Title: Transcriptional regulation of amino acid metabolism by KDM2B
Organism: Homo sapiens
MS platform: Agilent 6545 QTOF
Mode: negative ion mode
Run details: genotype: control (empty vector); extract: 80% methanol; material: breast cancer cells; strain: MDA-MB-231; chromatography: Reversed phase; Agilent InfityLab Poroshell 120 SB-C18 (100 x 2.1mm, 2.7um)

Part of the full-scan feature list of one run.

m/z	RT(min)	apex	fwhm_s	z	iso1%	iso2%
413.0048	13.51	1.1e5	138	-	-	-
243.1794	13.51	4.5e4	2	-	-	-
325.0092	13.52	9.2e4	12	-	-	-
313.1481	13.52	8.4e4	14	-	-	-
213.1488	13.52	5.5e4	6	-	-	-
287.0394	13.52	5.4e4	8	-	-	-
615.0487	13.53	4.4e4	8	-	-	-
273.1711	13.54	4.8e4	5	-	-	-
334.9940	13.56	1.0e5	48	-	-	-
380.9977	13.56	9.6e4	4	-	-	-
655.0630	13.56	3.6e4	19	-	-	-
415.0022	13.57	1.1e5	57	-	-	-
527.0147	13.57	1.1e5	98	1	19	-
376.9852	13.57	1.0e5	8	-	-	-
575.0159	13.57	7.5e4	41	-	-	-
488.0235	13.57	5.5e4	63	-	-	-
243.1596	13.58	1.2e5	4	-	-	-
481.0308	13.58	1.2e5	48	-	-	-
637.0307	13.58	3.9e4	5	-	-	-
201.0221	13.58	3.5e4	12	-	-	-
485.1929	13.59	1.6e5	6	1	26	-
557.0248	13.59	9.2e4	132	1	15	-
332.9984	13.59	7.5e4	7	-	-	-
259.1918	13.59	3.8e4	5	-	-	-
501.0369	13.60	1.9e5	118	-	-	-
471.0082	13.60	1.2e5	102	-	-	-
429.0176	13.60	1.0e5	31	-	-	-
244.9851	13.60	7.8e4	31	-	-	-
593.0454	13.60	6.7e4	21	-	-	-
182.9874	13.60	3.8e4	16	-	-	-
507.0283	13.61	8.8e4	105	-	-	-
349.0558	13.63	7.4e4	20	-	-	-
627.0274	13.63	6.8e4	87	-	-	-
277.1811	13.63	6.4e4	7	-	-	-
324.9905	13.63	6.2e4	37	-	-	-
239.0670	13.64	6.8e4	3	-	-	-
603.0478	13.64	4.6e4	12	-	-	-
467.0147	13.65	1.5e5	134	-	-	-
529.0315	13.65	1.4e5	104	-	-	-
565.0494	13.65	1.1e5	5	-	-	-
513.0363	13.65	1.1e5	28	-	-	-
215.1649	13.65	1.0e5	4	-	-	-
428.9986	13.65	1.0e5	7	-	-	-
495.0286	13.65	9.0e4	4	-	-	-
392.9982	13.65	8.6e4	9	-	-	-
525.0178	13.65	7.6e4	4	1	28	-
161.0445	13.65	5.1e4	3	-	-	-
520.0303	13.65	4.2e4	42	-	-	-
287.2232	13.65	4.2e4	12	-	-	-
355.1764	13.66	1.4e5	4	-	-	-
613.0103	13.66	6.4e4	59	-	-	-
286.9958	13.66	4.2e4	6	-	-	-
182.8958	13.66	3.5e4	6	-	-	-
701.0465	13.66	3.4e4	22	-	-	-
488.9990	13.67	9.6e4	107	-	-	-
270.1716	13.67	8.2e4	4	-	-	-
427.0207	13.67	7.9e4	17	-	-	-
187.0426	13.67	5.2e4	30	-	-	-
691.0429	13.67	4.3e4	39	-	-	-
337.0094	13.68	9.1e4	23	-	-	-
397.0111	13.68	8.9e4	9	-	-	-
621.0393	13.68	5.2e4	47	-	-	-
561.0366	13.69	1.3e5	100	-	-	-
461.0048	13.69	9.9e4	60	-	-	-
521.0052	13.69	8.3e4	40	-	-	-
323.0140	13.70	1.4e5	19	-	-	-
525.0554	13.70	7.4e4	6	-	-	-
659.0342	13.70	6.0e4	46	1	21	-
623.0131	13.70	4.1e4	19	-	-	-
311.0129	13.70	3.8e4	7	-	-	-
505.0103	13.72	2.5e5	111	-	-	-
563.0334	13.72	8.8e4	4	1	21	-
377.0040	13.72	8.7e4	34	-	-	-
575.0160	13.72	6.0e4	6	-	-	-
237.1494	13.72	5.8e4	4	-	-	-
503.0150	13.73	1.2e5	128	-	-	-
394.9950	13.73	8.2e4	13	-	-	-
581.0257	13.73	6.8e4	14	-	-	-
547.0208	13.74	1.6e5	111	-	-	-
579.0290	13.74	1.4e5	105	-	-	-
509.0245	13.74	1.0e5	103	-	-	-
543.0470	13.74	1.0e5	94	-	-	-
332.9983	13.74	9.0e4	6	-	-	-
559.0409	13.74	7.5e4	4	-	-	-
607.0233	13.74	5.2e4	64	-	-	-
243.1600	13.74	4.6e4	6	-	-	-
513.0184	13.75	1.0e5	11	-	-	-
541.0302	13.75	8.1e4	56	1	19	-
307.1589	13.75	4.1e4	5	-	-	-
669.0411	13.75	3.6e4	12	-	-	-
463.0017	13.76	9.4e4	92	-	-	-
695.0149	13.76	3.8e4	29	-	-	-
375.0525	13.77	1.2e5	3	-	-	-
311.0129	13.78	3.5e4	7	-	-	-
392.9981	13.80	9.3e4	27	-	-	-
559.0223	13.80	8.8e4	88	-	-	-
406.9951	13.80	7.3e4	9	-	-	-
146.0108	13.80	3.8e4	97	-	-	-
533.0418	13.81	1.6e5	68	-	-	-
380.9972	13.81	9.9e4	11	-	-	-
382.9953	13.81	8.5e4	9	-	-	-
267.1602	13.81	5.0e4	4	-	-	-
538.0202	13.81	5.0e4	31	-	-	-
570.0268	13.81	4.4e4	50	-	-	-
336.1455	13.81	3.7e4	4	-	-	-
313.1480	13.83	2.4e5	5	1	20	-
316.9842	13.83	7.6e4	4	-	-	-
452.9988	13.85	1.3e5	83	-	-	-
283.1917	13.85	1.1e5	10	-	-	-
447.0075	13.85	1.0e5	60	1	19	-
339.0073	13.85	5.9e4	4	-	-	-
537.0182	13.86	2.2e5	95	-	-	-
327.1642	13.86	1.8e5	9	1	18	-
337.0290	13.86	7.5e4	7	-	-	-
431.0137	13.87	1.0e5	11	1	16	-
395.0135	13.87	7.6e4	8	-	-	-
383.0146	13.87	7.3e4	85	-	-	-
295.0605	13.87	5.1e4	22	-	-	-
238.9947	13.87	4.0e4	40	-	-	-
548.0247	13.87	3.6e4	5	-	-	-
256.9856	13.87	3.4e4	26	-	-	-
495.0078	13.88	9.3e4	35	-	-	-
375.0068	13.88	7.0e4	10	-	-	-
575.0530	13.88	6.8e4	16	1	29	-
163.0388	13.88	6.2e4	7	-	-	-
162.0423	13.90	3.6e4	33	-	-	-
360.9911	13.91	1.0e5	26	-	-	-
518.1790	13.91	8.6e4	6	1	37	-
427.0019	13.91	8.3e4	41	-	-	-
479.0137	13.92	9.8e4	6	-	-	-
333.0375	13.92	6.2e4	14	-	-	-
269.0048	13.92	3.4e4	15	-	-	-
301.2024	13.94	5.3e4	13	-	-	-
607.0612	13.94	4.7e4	3	-	-	-
315.0069	13.94	4.0e4	4	-	-	-
286.9964	13.94	3.9e4	5	-	-	-
569.0242	13.95	1.9e5	100	-	-	-
490.9949	13.95	1.3e5	116	-	-	-
419.0134	13.95	9.6e4	7	-	-	-
457.0107	13.95	9.0e4	76	-	-	-
394.9947	13.95	7.8e4	4	-	-	-
355.0196	13.96	1.3e5	106	-	-	-
396.9913	13.96	1.0e5	14	-	-	-
187.1330	13.96	8.0e4	4	-	-	-
428.9986	13.97	8.8e4	4	-	-	-
571.0408	13.97	6.2e4	9	-	-	-
591.0280	13.97	5.9e4	11	1	25	-
623.0358	13.97	4.5e4	10	-	-	-
511.0211	13.98	1.1e5	57	-	-	-
407.0137	13.98	7.1e4	4	-	-	-
336.1458	13.98	5.8e4	4	-	-	-
162.0188	13.99	1.2e5	5	-	-	-
287.2233	14.00	1.3e5	13	1	24	-
419.0329	14.00	1.0e5	10	-	-	-
257.1761	14.00	8.2e4	4	-	-	-
517.0120	14.01	1.1e5	122	-	-	-
314.9883	14.01	4.3e4	18	-	-	-
485.0056	14.02	1.2e5	92	-	-	-
525.0179	14.02	9.1e4	69	-	-	-
406.9950	14.02	7.4e4	7	-	-	-
613.0323	14.02	5.2e4	12	-	-	-
645.0182	14.02	5.1e4	60	-	-	-
663.0085	14.02	3.5e4	36	-	-	-
521.0046	14.03	9.2e4	31	1	26	-
349.0558	14.03	9.0e4	46	-	-	-
431.0137	14.03	7.9e4	30	-	-	-
299.1861	14.03	7.5e4	6	1	23	-
689.0252	14.03	3.9e4	15	-	-	-
429.0174	14.04	8.1e4	7	-	-	-
269.1761	14.04	4.5e4	4	-	-	-
584.0437	14.04	3.5e4	85	-	-	-
565.0124	14.05	1.4e5	8	-	-	-
355.0000	14.05	1.2e5	4	-	-	-
374.9888	14.05	8.7e4	14	-	-	-
625.0520	14.05	6.8e4	76	-	-	-
639.0291	14.05	5.8e4	20	-	-	-
102.9554	14.06	1.0e5	9	-	-	-
479.0137	14.06	9.3e4	10	-	-	-
595.0429	14.06	6.9e4	5	-	-	-
677.0247	14.06	5.3e4	16	-	-	-
545.0421	14.07	8.7e4	17	-	-	-
540.9914	14.07	7.0e4	6	-	-	-
599.0155	14.07	6.0e4	2	-	-	-
287.0395	14.07	5.1e4	11	-	-	-
673.0526	14.07	4.1e4	53	-	-	-
615.0094	14.08	7.7e4	7	-	-	-
427.0204	14.08	6.9e4	10	-	-	-
470.0959	14.08	3.5e4	4	-	-	-
380.9974	14.09	7.4e4	4	-	-	-
337.0289	14.09	6.7e4	13	-	-	-
723.0490	14.09	3.4e4	20	-	-	-
593.0440	14.10	8.4e4	68	-	-	-
361.0102	14.10	6.5e4	7	-	-	-
699.0287	14.10	3.6e4	10	-	-	-
549.0168	14.11	1.2e5	103	-	-	-
394.9952	14.11	7.6e4	23	-	-	-
575.0520	14.11	6.2e4	3	1	31	-
609.0198	14.11	5.3e4	27	-	-	-
345.0617	14.11	4.9e4	4	-	-	-
301.0127	14.11	4.2e4	6	-	-	-
531.0278	14.12	1.2e5	83	1	23	-
513.0349	14.12	9.3e4	3	-	-	-
419.0133	14.12	9.3e4	26	-	-	-
595.0211	14.12	6.6e4	4	-	-	-
613.0095	14.12	5.8e4	7	-	-	-
641.0247	14.12	4.2e4	5	-	-	-
639.0666	14.12	3.8e4	17	-	-	-
555.0072	14.13	1.8e5	88	-	-	-
583.0414	14.13	1.7e5	84	-	-	-
523.0012	14.13	1.6e5	101	1	17	-
553.0128	14.13	8.4e4	117	-	-	-
535.0020	14.13	8.3e4	9	-	-	-
430.9948	14.13	8.1e4	5	-	-	-
97.7192	14.13	5.1e4	3	-	-	-
278.0571	14.13	4.2e4	38	-	-	-
286.9965	14.13	3.6e4	5	-	-	-
297.1168	14.14	2.2e5	6	1	19	-
103.0230	14.14	8.6e4	15	-	-	-
265.1420	14.14	8.2e4	3	-	-	-
407.0141	14.14	7.9e4	6	-	-	-
585.0187	14.14	7.8e4	105	-	-	-
428.9986	14.14	7.1e4	3	-	-	-
346.1772	14.16	8.8e4	5	1	19	-
424.1191	14.18	1.9e5	5	1	28	-
449.0044	14.19	8.4e4	51	-	-	-
263.1650	14.19	6.5e4	5	-	-	-
479.0333	14.20	8.0e4	3	-	-	-
245.0660	14.20	7.7e4	16	-	-	-
545.0059	14.20	7.1e4	5	-	-	-
709.0318	14.20	4.9e4	5	-	-	-
470.1246	14.20	4.5e4	6	-	-	-
641.0444	14.20	4.1e4	4	-	-	-
340.1669	14.20	3.4e4	6	-	-	-
551.0324	14.21	1.8e5	105	1	25	-
567.0273	14.21	8.6e4	37	-	-	-
613.0317	14.21	5.8e4	4	-	-	-
623.0357	14.21	4.9e4	9	-	-	-
689.0251	14.21	3.9e4	31	-	-	-
741.0389	14.22	3.5e4	18	-	-	-
380.9971	14.23	6.9e4	11	-	-	-
339.1634	14.23	1.3e5	10	-	-	-
513.0184	14.23	8.8e4	2	-	-	-
329.1972	14.23	3.7e4	7	-	-	-
571.0411	14.25	6.2e4	8	-	-	-
300.9917	14.25	5.5e4	7	-	-	-
361.0102	14.25	5.4e4	3	-	-	-
647.0564	14.25	5.3e4	5	-	-	-
384.9920	14.25	6.0e4	9	-	-	-
601.0306	14.26	1.7e5	90	-	-	-
451.0027	14.26	9.8e4	5	-	-	-
375.0068	14.26	7.4e4	11	-	-	-
539.0334	14.26	7.0e4	11	-	-	-
182.9874	14.26	3.4e4	11	-	-	-
597.0181	14.27	1.2e5	99	-	-	-
287.2233	14.27	9.0e4	5	1	20	-
649.0334	14.27	4.3e4	51	-	-	-
301.1655	14.27	3.4e4	4	-	-	-
287.0395	14.28	5.5e4	17	-	-	-
257.0056	14.28	3.5e4	13	-	-	-
360.9912	14.30	5.7e4	9	-	-	-
453.2871	14.31	1.4e5	6	1	27	-
565.0122	14.31	1.3e5	4	-	-	-
493.0111	14.31	1.0e5	99	-	-	-
350.0517	14.31	1.0e5	176	-	-	-
475.0014	14.31	7.4e4	5	-	-	-
645.0186	14.31	4.3e4	10	-	-	-
405.0163	14.32	1.2e5	36	-	-	-
637.0118	14.32	9.5e4	71	-	-	-
429.0171	14.32	6.9e4	4	-	-	-
591.0280	14.32	6.8e4	60	-	-	-
602.0339	14.32	3.7e4	21	-	-	-
201.1491	14.33	1.8e5	4	1	17	-
587.0139	14.33	1.5e5	81	-	-	-
479.0138	14.33	8.8e4	19	-	-	-
545.0421	14.33	8.7e4	13	-	-	-
572.9988	14.33	8.4e4	80	-	-	-
609.0370	14.33	5.2e4	8	-	-	-
565.0487	14.34	1.2e5	50	-	-	-
563.0336	14.34	1.2e5	76	-	-	-
521.0046	14.34	8.6e4	7	-	-	-
575.0159	14.34	7.4e4	5	-	-	-
603.0081	14.34	6.4e4	63	-	-	-
227.1649	14.34	5.8e4	5	-	-	-
301.1210	14.34	5.5e4	7	-	-	-
685.0526	14.34	3.4e4	21	-	-	-
447.1349	14.35	1.3e5	4	1	18	-
605.0043	14.35	9.8e4	76	1	19	-
303.0559	14.35	8.8e4	252	-	-	-
607.0614	14.35	6.2e4	5	-	-	-
629.0258	14.36	1.0e5	85	-	-	-
541.0305	14.36	7.8e4	13	-	-	-
374.9887	14.36	5.1e4	6	-	-	-
365.0238	14.36	4.4e4	5	-	-	-
372.9903	14.37	1.3e5	2	-	-	-
102.9554	14.37	1.0e5	13	-	-	-
451.0026	14.37	8.4e4	15	-	-	-
416.9983	14.37	8.3e4	23	-	-	-
395.2446	14.37	7.6e4	4	1	26	-
321.2102	14.37	4.2e4	39	-	-	-
327.1642	14.38	1.7e5	5	1	17	-
481.0110	14.38	8.1e4	55	-	-	-
293.0688	14.38	4.6e4	41	-	-	-
653.0459	14.38	3.9e4	54	-	-	-
324.9911	14.38	3.8e4	13	-	-	-
332.0416	14.39	1.1e5	394	-	-	-
577.0128	14.39	8.4e4	23	-	-	-
613.0318	14.39	8.0e4	51	-	-	-
381.0178	14.39	5.3e4	48	-	-	-
727.0222	14.39	3.5e4	45	-	-	-
647.0144	14.40	8.6e4	41	-	-	-
357.2281	14.40	6.8e4	7	-	-	-
394.0576	14.40	4.0e4	5	-	-	-
471.0082	14.41	8.8e4	2	-	-	-
539.0156	14.41	7.0e4	36	-	-	-
283.1917	14.41	6.4e4	7	-	-	-
160.9754	14.41	5.5e4	86	-	-	-
671.0358	14.41	4.7e4	18	-	-	-
395.0133	14.42	7.0e4	6	-	-	-
571.0226	14.42	5.3e4	11	-	-	-
352.9851	14.42	4.9e4	5	-	-	-
333.0808	14.43	5.6e4	6	-	-	-
256.9855	14.43	3.8e4	12	-	-	-
615.0487	14.44	1.1e5	67	-	-	-
390.2397	14.44	8.8e4	4	-	-	-
571.0407	14.44	6.5e4	5	-	-	-
429.0173	14.44	5.8e4	5	-	-	-
241.1446	14.44	4.9e4	10	-	-	-
331.2491	14.44	4.5e4	4	-	-	-
453.2870	14.45	2.2e5	4	1	23	-
611.0348	14.45	9.5e4	87	-	-	-
495.0077	14.45	8.8e4	56	-	-	-
595.0424	14.45	7.5e4	45	-	-	-
351.0086	14.45	5.2e4	5	-	-	-
285.2072	14.46	1.3e5	10	-	-	-
229.1807	14.47	5.3e4	4	-	-	-
673.0318	14.48	3.9e4	18	-	-	-
289.0734	14.49	9.5e4	60	-	-	-
535.0199	14.49	8.4e4	4	-	-	-
432.9920	14.49	6.9e4	4	-	-	-
427.0020	14.49	6.4e4	32	-	-	-
330.0487	14.49	6.0e4	248	-	-	-
376.9854	14.50	4.7e4	5	-	-	-
380.9978	14.50	4.4e4	5	-	-	-
238.9947	14.50	3.4e4	7	-	-	-
117.0179	14.50	1.8e5	5	-	-	-
314.9884	14.51	3.8e4	9	-	-	-
289.0872	14.52	1.6e5	2	-	-	-
430.9947	14.52	6.5e4	6	-	-	-
351.1821	14.52	4.9e4	5	-	-	-
639.0674	14.52	4.7e4	11	-	-	-
645.0166	14.52	4.2e4	3	-	-	-
407.0771	14.53	1.3e5	5	1	24	-
497.0050	14.53	8.0e4	19	-	-	-
329.1972	14.53	7.5e4	6	-	-	-
643.0426	14.53	7.2e4	63	-	-	-
360.9908	14.53	4.9e4	3	-	-	-
278.0573	14.53	4.0e4	25	-	-	-
543.0262	14.54	7.2e4	22	-	-	-
635.0148	14.54	4.8e4	90	-	-	-
385.0108	14.54	4.4e4	3	-	-	-
251.9687	14.54	4.0e4	54	-	-	-
179.0138	14.55	2.0e5	127	-	-	-
581.0233	14.55	1.0e5	87	-	-	-
675.0500	14.55	6.7e4	24	1	27	-
567.0080	14.56	9.9e4	65	-	-	-
661.0320	14.56	8.0e4	47	-	-	-
647.0558	14.56	7.8e4	16	-	-	-
361.0106	14.56	5.3e4	42	-	-	-
365.0239	14.56	4.2e4	12	-	-	-
761.0244	14.56	3.8e4	16	-	-	-
659.0546	14.56	3.6e4	6	-	-	-
455.0965	14.57	1.8e5	3	1	20	-
454.1003	14.57	8.2e4	4	-	-	-
464.9994	14.57	7.8e4	17	-	-	-
229.1441	14.57	5.1e4	5	-	-	-
417.0588	14.58	1.6e5	4	1	22	-
301.2025	14.58	1.2e5	4	1	16	-
382.9955	14.58	5.3e4	5	-	-	-
238.0718	14.58	4.7e4	5	-	-	-
238.9944	14.58	3.5e4	7	-	-	-
619.0203	14.59	1.4e5	81	-	-	-
633.0375	14.59	1.2e5	78	-	-	-
406.9952	14.59	5.9e4	26	-	-	-
374.9890	14.59	4.6e4	7	-	-	-
655.0004	14.59	4.2e4	17	-	-	-
649.0111	14.59	3.9e4	8	-	-	-
765.0303	14.59	3.7e4	3	-	-	-
324.9915	14.59	3.6e4	11	-	-	-
341.1792	14.60	2.2e5	6	1	19	-
529.0113	14.60	1.0e5	38	-	-	-
513.0184	14.60	9.5e4	16	-	-	-
502.9952	14.60	8.6e4	11	-	-	-
433.0111	14.60	7.6e4	46	-	-	-
693.0392	14.60	7.1e4	66	-	-	-
333.0807	14.60	7.0e4	11	-	-	-
511.0019	14.60	6.9e4	8	-	-	-
428.9985	14.60	6.3e4	18	-	-	-
617.0264	14.60	6.2e4	63	-	-	-
725.0448	14.60	6.1e4	5	-	-	-
645.0389	14.60	5.9e4	46	-	-	-
